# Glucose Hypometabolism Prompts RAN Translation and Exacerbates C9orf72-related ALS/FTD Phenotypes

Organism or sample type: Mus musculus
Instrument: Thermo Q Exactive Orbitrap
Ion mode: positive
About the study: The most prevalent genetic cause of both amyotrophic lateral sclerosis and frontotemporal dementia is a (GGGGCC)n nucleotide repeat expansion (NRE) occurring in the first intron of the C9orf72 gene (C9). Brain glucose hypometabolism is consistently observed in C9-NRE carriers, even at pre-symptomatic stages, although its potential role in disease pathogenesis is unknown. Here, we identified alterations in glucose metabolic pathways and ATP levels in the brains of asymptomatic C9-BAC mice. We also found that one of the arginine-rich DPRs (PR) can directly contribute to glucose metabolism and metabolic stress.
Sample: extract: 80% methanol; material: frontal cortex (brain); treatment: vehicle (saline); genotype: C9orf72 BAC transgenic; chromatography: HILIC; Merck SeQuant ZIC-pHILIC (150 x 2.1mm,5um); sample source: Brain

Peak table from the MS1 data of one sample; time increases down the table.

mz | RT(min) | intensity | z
106.971 | 8.77 | 2.6e4 | -
208.038 | 8.77 | 2.6e4 | -
183.077 | 8.77 | 2.5e4 | -
368.055 | 8.77 | 2.2e4 | -
190.118 | 8.77 | 2.1e4 | -
163.124 | 8.77 | 2.1e4 | -
150.112 | 8.79 | 4.7e4 | -
201.086 | 8.79 | 3.1e4 | -
127.061 | 8.79 | 2.4e4 | -
305.097 | 8.79 | 2.4e4 | -
248.026 | 8.79 | 2.3e4 | -
163.086 | 8.79 | 2.1e4 | -
274.186 | 8.79 | 2.1e4 | -
357.211 | 8.81 | 6.9e4 | -
164.143 | 8.81 | 4.6e4 | -
261.143 | 8.81 | 4.1e4 | -
120.102 | 8.81 | 2.8e4 | -
153.102 | 8.81 | 2.5e4 | -
218.033 | 8.81 | 2.5e4 | -
121.064 | 8.81 | 2.2e4 | -
205.055 | 8.81 | 1.8e4 | -
100.112 | 8.83 | 1.5e5 | -
244.093 | 8.83 | 1.1e5 | -
207.077 | 8.83 | 6.2e4 | -
156.101 | 8.83 | 3.4e4 | -
157.133 | 8.83 | 3.3e4 | -
227.068 | 8.83 | 3.2e4 | -
684.200 | 8.83 | 2.6e4 | -
217.104 | 8.83 | 2.5e4 | -
392.286 | 8.83 | 2.4e4 | -
302.973 | 8.83 | 2.3e4 | -
143.117 | 8.83 | 2.1e4 | -
98.060 | 8.83 | 2.0e4 | -
344.983 | 8.83 | 1.9e4 | -
182.025 | 8.83 | 1.8e4 | -
108.044 | 8.83 | 1.6e4 | -
106.049 | 8.83 | 1.6e4 | -
146.165 | 8.85 | 1.9e5 | 1
183.073 | 8.85 | 6.6e4 | -
247.003 | 8.85 | 5.6e4 | -
244.057 | 8.85 | 4.7e4 | -
126.091 | 8.85 | 4.0e4 | -
123.091 | 8.85 | 4.0e4 | -
112.050 | 8.85 | 3.8e4 | -
84.044 | 8.85 | 3.3e4 | -
124.024 | 8.85 | 3.2e4 | -
226.090 | 8.85 | 3.0e4 | -
100.039 | 8.85 | 2.8e4 | -
247.096 | 8.85 | 2.6e4 | -
537.163 | 8.85 | 2.2e4 | -
89.107 | 8.85 | 1.9e4 | -
129.146 | 8.85 | 1.9e4 | -
160.180 | 8.85 | 1.9e4 | -
137.059 | 8.85 | 1.8e4 | -
170.117 | 8.85 | 1.6e4 | -
143.081 | 8.88 | 9.5e4 | -
204.122 | 8.88 | 6.3e4 | -
242.052 | 8.88 | 6.0e4 | -
257.123 | 8.88 | 3.5e4 | -
304.007 | 8.88 | 3.5e4 | -
246.144 | 8.88 | 3.4e4 | -
180.978 | 8.88 | 2.8e4 | -
136.021 | 8.88 | 2.7e4 | -
134.059 | 8.88 | 2.7e4 | -
130.122 | 8.88 | 2.5e4 | -
123.078 | 8.88 | 2.1e4 | -
86.098 | 8.88 | 2.0e4 | -
127.122 | 8.88 | 2.0e4 | -
151.050 | 8.88 | 1.8e4 | -
223.007 | 8.88 | 1.7e4 | -
200.058 | 8.88 | 1.7e4 | -
162.054 | 8.88 | 1.6e4 | -
177.065 | 8.88 | 1.6e4 | -
263.030 | 8.88 | 1.5e4 | -
178.035 | 8.88 | 1.5e4 | -
134.081 | 8.90 | 1.6e5 | -
115.086 | 8.90 | 9.5e4 | -
333.167 | 8.90 | 3.7e4 | -
122.085 | 8.90 | 3.4e4 | -
107.049 | 8.90 | 3.4e4 | -
207.123 | 8.92 | 1.3e5 | -
240.064 | 8.92 | 3.1e4 | -
224.087 | 8.92 | 2.9e4 | -
150.091 | 8.92 | 2.3e4 | -
75.100 | 8.92 | 2.0e4 | -
183.024 | 8.92 | 1.7e4 | -
134.117 | 8.94 | 3.0e5 | 1
230.999 | 8.94 | 2.6e5 | -
154.026 | 8.94 | 1.8e5 | -
213.122 | 8.94 | 8.3e4 | -
89.059 | 8.94 | 6.0e4 | -
140.047 | 8.94 | 4.8e4 | -
151.086 | 8.94 | 4.6e4 | -
227.113 | 8.94 | 4.5e4 | -
87.044 | 8.94 | 4.0e4 | -
112.039 | 8.94 | 3.9e4 | -
246.973 | 8.94 | 3.7e4 | -
326.030 | 8.94 | 3.1e4 | -
272.026 | 8.94 | 3.1e4 | -
224.185 | 8.94 | 2.6e4 | -
